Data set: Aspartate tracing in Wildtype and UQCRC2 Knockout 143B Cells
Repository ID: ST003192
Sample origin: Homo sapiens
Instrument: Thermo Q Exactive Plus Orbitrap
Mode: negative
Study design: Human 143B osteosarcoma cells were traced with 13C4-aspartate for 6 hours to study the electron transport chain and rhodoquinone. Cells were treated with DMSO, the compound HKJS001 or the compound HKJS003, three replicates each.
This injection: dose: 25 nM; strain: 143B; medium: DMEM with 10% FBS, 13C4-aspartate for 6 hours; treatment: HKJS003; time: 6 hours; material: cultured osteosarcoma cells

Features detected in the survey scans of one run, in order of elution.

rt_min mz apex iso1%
8.10 174.860 4.7e4 -
8.10 218.102 4.0e4 -
8.10 307.060 3.7e4 -
8.10 211.000 3.1e4 -
8.10 182.860 2.9e4 -
8.10 458.225 2.9e4 -
8.10 234.802 2.6e4 -
8.10 403.194 4.0e4 -
8.12 180.858 7.0e4 -
8.12 119.034 6.7e4 -
8.12 211.973 6.7e4 -
8.12 110.071 5.0e4 -
8.12 350.030 4.9e4 -
8.12 166.026 3.9e4 -
8.12 132.945 3.0e4 -
8.12 201.076 2.9e4 -
8.12 243.027 2.8e4 -
8.13 603.158 2.5e4 -
8.15 349.071 2.3e5 -
8.15 168.831 1.7e5 -
8.15 167.833 1.4e5 -
8.15 348.078 1.0e5 -
8.15 919.205 9.8e4 -
8.15 425.145 7.2e4 12
8.15 93.044 7.2e4 -
8.15 174.946 5.8e4 -
8.15 108.900 5.6e4 -
8.15 213.970 4.6e4 -
8.15 162.076 4.5e4 -
8.15 110.999 4.2e4 -
8.15 159.844 4.0e4 -
8.15 166.038 3.8e4 -
8.15 184.133 3.8e4 -
8.15 318.010 3.7e4 -
8.15 161.841 3.2e4 -
8.15 295.042 2.6e4 -
8.15 83.049 2.5e4 -
8.17 94.924 2.3e5 -
8.17 210.931 2.2e5 -
8.17 232.924 1.7e5 -
8.17 700.075 1.6e5 26
8.17 282.065 1.4e5 7
8.17 172.957 1.2e5 -
8.17 130.888 9.5e4 -
8.17 198.953 8.6e4 -
8.17 154.946 6.7e4 -
8.17 128.891 6.4e4 -
8.17 312.908 6.2e4 25
8.17 209.933 5.6e4 -
8.17 137.034 5.4e4 -
8.17 479.116 4.5e4 41
8.17 330.918 4.3e4 -
8.17 110.925 3.9e4 -
8.17 318.041 3.8e4 -
8.17 132.885 3.2e4 -
8.17 276.931 2.6e4 -
8.17 362.102 2.6e4 -
8.17 246.956 2.3e4 -
8.18 288.909 4.1e4 -
8.18 435.172 2.4e4 -
8.20 319.006 1.5e5 15
8.20 283.029 1.4e5 -
8.20 215.021 1.3e5 -
8.20 286.912 9.3e4 -
8.20 258.920 6.3e4 -
8.20 217.018 4.8e4 -
8.20 282.033 4.0e4 -
8.20 233.923 2.6e4 -
8.20 112.922 2.5e4 -
8.20 234.802 2.5e4 -
8.20 322.066 2.5e4 -
8.20 418.112 8.1e4 18
8.20 238.984 6.7e4 -
8.20 245.958 4.8e4 -
8.22 196.053 1.7e5 -
8.22 245.043 1.6e5 -
8.22 154.868 1.5e5 -
8.22 187.071 1.5e5 -
8.22 361.007 9.6e4 12
8.22 318.076 8.4e4 -
8.22 240.981 6.5e4 -
8.22 247.040 5.5e4 -
8.22 793.171 5.4e4 -
8.22 99.924 4.5e4 -
8.22 391.024 4.3e4 -
8.22 274.931 3.8e4 -
8.22 272.935 3.8e4 -
8.22 760.079 3.0e4 -
8.22 247.954 2.8e4 -
8.22 215.134 2.7e4 -
8.22 294.178 2.5e4 -
8.22 329.152 2.3e4 -
8.22 316.114 3.0e4 -
8.22 274.086 2.9e4 -
8.24 152.871 2.1e5 -
8.24 181.028 1.7e5 -
8.24 231.098 1.6e5 9
8.24 258.982 1.4e5 -
8.24 83.024 9.9e4 -
8.24 347.059 7.4e4 -
8.24 226.001 6.8e4 -
8.24 333.059 5.9e4 -
8.24 201.801 5.1e4 -
8.24 172.829 4.5e4 -
8.24 177.039 4.1e4 -
8.24 202.072 3.9e4 -
8.24 873.189 3.2e4 -
8.24 360.010 3.1e4 -
8.24 598.013 3.1e4 -
8.24 354.053 3.1e4 -
8.24 99.044 3.1e4 -
8.24 194.905 2.5e4 -
8.25 393.022 3.9e4 -
8.25 275.929 3.5e4 -
8.25 404.013 2.4e4 -
8.27 260.980 1.7e5 -
8.27 720.060 1.5e5 30
8.27 164.835 1.1e5 -
8.27 132.899 7.1e4 -
8.27 273.932 6.3e4 -
8.27 173.044 5.9e4 -
8.27 168.835 5.8e4 -
8.27 183.034 5.0e4 -
8.27 167.836 4.4e4 -
8.27 736.034 2.9e4 -
8.27 236.958 2.8e4 -
8.27 299.024 2.8e4 -
8.27 424.033 2.8e4 -
8.27 126.055 2.6e4 -
8.27 245.077 1.4e5 14
8.27 293.010 5.7e4 -
8.27 246.020 5.1e4 -
8.29 191.019 1.8e5 -
8.29 136.862 1.5e5 -
8.29 265.147 1.5e5 -
8.29 202.082 1.1e5 -
8.29 139.006 8.5e4 -
8.29 137.890 5.9e4 -
8.29 309.109 5.4e4 14
8.29 105.018 4.6e4 -
8.29 153.867 4.0e4 -
8.29 221.927 3.4e4 -
8.29 170.081 3.1e4 -
8.29 295.007 2.6e4 -
8.29 407.123 2.3e4 -
8.30 383.027 1.8e5 -
8.30 517.127 7.6e4 32
8.30 385.091 2.5e4 -
8.31 457.167 1.8e5 20
8.31 145.052 1.7e5 -
8.31 135.893 1.4e5 -
8.31 385.023 1.2e5 36
8.31 384.024 9.0e4 -
8.31 145.041 8.3e4 -
8.31 333.110 6.6e4 -
8.31 127.045 5.1e4 -
8.31 218.994 4.9e4 -
8.31 213.112 4.6e4 -
8.31 136.039 3.5e4 -
8.31 135.970 3.2e4 -
8.31 150.000 3.1e4 -
8.31 73.568 2.9e4 -
8.31 243.038 2.9e4 -
8.31 83.049 2.8e4 -
8.31 662.603 2.7e4 -
8.31 127.014 2.7e4 -
8.31 221.076 2.6e4 -
8.32 319.027 6.1e4 -
8.34 145.117 1.5e5 -
8.34 145.050 1.1e5 -
8.34 145.005 1.0e5 -
8.34 808.171 1.0e5 -
8.34 97.039 6.3e4 -
8.34 551.078 4.2e4 34
8.34 220.929 4.0e4 -
8.34 158.089 3.7e4 -
8.34 97.028 3.6e4 -
8.34 336.094 2.6e4 -
8.34 371.071 6.5e4 11
8.34 265.020 4.1e4 -
8.34 402.164 2.8e4 -
8.36 181.037 1.2e5 -
8.36 219.931 5.6e4 -
8.36 99.055 5.1e4 -
8.36 86.023 4.7e4 -
8.36 141.979 4.6e4 -
8.36 241.011 4.1e4 -
8.36 138.055 2.4e4 -
8.37 356.149 1.6e5 14
8.37 329.086 1.1e5 14
8.37 627.220 6.6e4 40
8.37 255.245 3.3e4 -
8.37 553.074 3.2e4 30
8.37 315.100 2.6e4 -
8.39 167.042 2.1e5 -
8.39 291.131 1.7e5 -
8.39 84.044 1.6e5 -
8.39 275.088 1.1e5 -
8.39 257.077 8.8e4 -
8.39 128.047 8.4e4 -
8.39 181.965 7.3e4 -
8.39 607.227 6.6e4 -
8.39 347.050 6.4e4 -
8.39 206.162 5.4e4 -
8.39 88.002 5.2e4 -
8.39 141.054 5.1e4 -
8.39 432.128 3.8e4 -
8.39 349.046 3.6e4 -
8.39 356.050 3.5e4 -
8.39 661.171 3.3e4 53
8.39 330.024 3.1e4 -
8.39 195.055 3.1e4 -
8.39 214.070 3.1e4 -
8.39 90.932 3.0e4 -
8.39 481.164 6.6e4 16
8.39 276.063 5.0e4 -
8.39 606.165 4.6e4 28
8.41 98.023 2.3e5 -
8.41 335.095 1.9e5 -
8.41 436.112 1.9e5 -
8.41 126.010 1.1e5 -
8.41 366.108 1.1e5 -
8.41 458.125 1.0e5 18
8.41 100.932 6.3e4 -
8.41 488.181 6.2e4 31
8.41 326.128 5.7e4 -
8.41 787.116 5.6e4 -
8.41 168.014 5.1e4 -
8.41 187.133 4.6e4 -
8.41 183.017 3.7e4 -
8.41 422.120 3.3e4 -
8.41 452.027 2.8e4 -
8.41 640.116 2.7e4 43
8.41 434.134 2.6e4 -
8.41 308.032 6.4e4 -
8.41 507.149 3.5e4 21
8.41 328.022 2.5e4 -
8.41 457.129 2.5e4 -
8.43 377.085 2.3e5 16
8.43 438.115 1.7e5 29
8.43 82.028 1.3e5 -
8.43 472.064 9.9e4 28
8.43 108.011 8.8e4 -
8.43 124.050 5.8e4 -
8.43 383.100 5.8e4 17
8.43 460.109 5.5e4 18
8.43 137.023 4.5e4 -
8.43 83.024 4.3e4 -
8.43 107.024 4.1e4 -
8.43 108.020 3.7e4 -
8.43 382.047 3.5e4 -
8.43 182.985 3.5e4 -
8.43 266.088 2.3e4 -
8.44 585.109 2.6e4 -
8.44 437.115 2.4e4 -
8.46 145.069 1.8e5 -
8.46 132.055 1.6e5 -
8.46 417.060 1.2e5 22
8.46 81.952 7.0e4 -
8.46 145.073 6.9e4 -
8.46 170.081 4.5e4 -
8.46 439.054 4.3e4 -
8.46 143.034 4.1e4 -
8.46 321.130 4.0e4 -
8.46 137.096 3.9e4 -
8.46 255.246 3.4e4 -
8.46 586.172 2.6e4 -
8.46 576.952 3.5e4 39
8.46 482.091 2.7e4 -
8.46 243.966 2.4e4 -
8.46 607.107 2.3e4 -
8.48 116.927 1.2e5 -
8.48 165.018 9.1e4 -
8.48 106.979 8.5e4 -
8.48 145.118 8.4e4 -
8.48 451.010 8.0e4 24
8.48 270.076 6.4e4 -
8.48 249.054 4.9e4 -
8.48 83.049 4.9e4 -
8.48 251.017 4.8e4 -
8.48 431.951 4.4e4 -
8.48 141.054 4.4e4 -
8.48 543.001 4.0e4 -
8.48 359.168 3.5e4 -
8.48 564.996 3.1e4 -
8.48 97.148 2.9e4 -
8.48 255.160 2.8e4 -
8.48 564.056 2.7e4 -
8.48 423.031 2.7e4 -
8.49 286.977 1.1e5 -
8.49 429.956 8.2e4 -
8.49 396.018 2.4e4 -
8.50 396.005 1.7e5 21
8.50 125.003 1.2e5 -
8.50 521.033 6.7e4 -
8.50 418.000 6.3e4 -
8.50 126.055 6.2e4 -
8.50 100.075 5.8e4 -
8.50 167.056 4.0e4 -
8.50 99.007 3.7e4 -
8.50 165.055 2.3e4 -
8.51 578.089 8.2e4 -
8.51 430.953 3.7e4 -
8.51 474.114 2.8e4 -
8.51 537.006 2.3e4 -
8.53 453.073 1.5e5 -
8.53 499.051 1.3e5 16
8.53 235.075 1.1e5 -
8.53 453.059 7.7e4 23
8.53 157.129 5.9e4 -
8.53 624.065 5.4e4 -
8.53 158.089 5.1e4 -
8.53 113.034 4.9e4 -
8.53 99.044 4.9e4 -
8.53 124.020 3.7e4 -
8.53 404.104 3.4e4 -
8.53 475.054 2.8e4 -
8.53 225.098 2.4e4 -
8.53 139.039 2.4e4 -
8.53 287.981 4.1e4 -
8.55 146.044 2.0e5 -
8.55 313.071 1.0e5 -
8.55 243.062 8.9e4 -
8.55 262.076 8.1e4 -
8.55 124.014 5.1e4 -
8.55 487.010 4.7e4 40
8.55 556.105 4.4e4 40
8.55 139.075 4.3e4 -
8.55 335.053 3.4e4 -
8.56 265.086 8.9e4 -
8.56 530.172 4.7e4 -
8.56 612.025 3.1e4 55
8.56 681.120 2.6e4 -
8.56 454.076 2.6e4 -
8.58 434.101 1.2e5 -
8.58 189.052 6.1e4 -
8.58 197.117 5.6e4 -
8.58 406.001 4.1e4 -
8.58 90.932 3.9e4 -
8.58 292.046 2.3e4 -
8.58 682.117 3.4e4 -
8.60 145.049 2.1e5 -
8.60 342.111 8.0e4 -
8.60 147.029 4.5e4 -
8.60 74.992 4.2e4 -
8.60 119.034 4.1e4 -
8.60 181.086 3.4e4 -
8.60 635.142 2.9e4 -
8.60 239.059 2.8e4 -
8.60 255.221 2.7e4 -
8.60 211.169 2.3e4 -
8.60 329.061 2.7e4 -
8.62 306.110 6.0e4 -
8.62 123.055 4.0e4 -
8.62 127.014 3.2e4 -
8.62 243.196 2.6e4 -
8.62 618.251 2.4e4 -
8.63 614.157 2.4e5 29
8.63 363.991 4.2e4 -
8.63 328.046 3.0e4 -
8.65 613.160 1.1e5 -
8.65 328.127 6.0e4 -
8.65 157.129 5.5e4 -
8.65 83.024 5.0e4 -
8.65 135.055 3.9e4 -
8.65 108.044 3.8e4 -
8.65 170.117 3.8e4 -
8.65 255.244 3.6e4 -
8.65 163.060 3.4e4 -
8.65 95.024 3.3e4 -
8.65 149.059 2.4e4 -
8.65 197.154 2.3e4 -
8.65 141.066 2.3e4 -
8.65 632.267 2.4e4 -
8.67 143.045 9.7e4 -
8.67 160.006 8.7e4 -
8.67 796.226 8.6e4 60
8.67 186.114 5.4e4 -
8.67 306.035 5.1e4 -
8.67 214.070 4.6e4 -
8.67 255.245 4.1e4 -
8.67 310.077 3.7e4 -
8.67 184.108 2.8e4 -
8.67 153.054 2.5e4 -
8.67 282.244 2.4e4 -
8.67 221.117 2.4e4 -
8.68 275.099 4.1e4 -
8.70 76.519 1.1e5 -
8.70 177.033 7.3e4 -
8.70 179.045 5.8e4 -
8.70 175.024 5.7e4 -
8.70 262.086 4.7e4 -
8.70 167.106 3.5e4 -
8.70 164.115 3.3e4 -
8.70 186.084 2.8e4 -
8.70 207.102 2.6e4 -
8.70 511.124 2.4e4 -
8.72 152.533 2.0e5 -
8.72 210.087 1.4e5 -
8.72 107.035 1.3e5 -
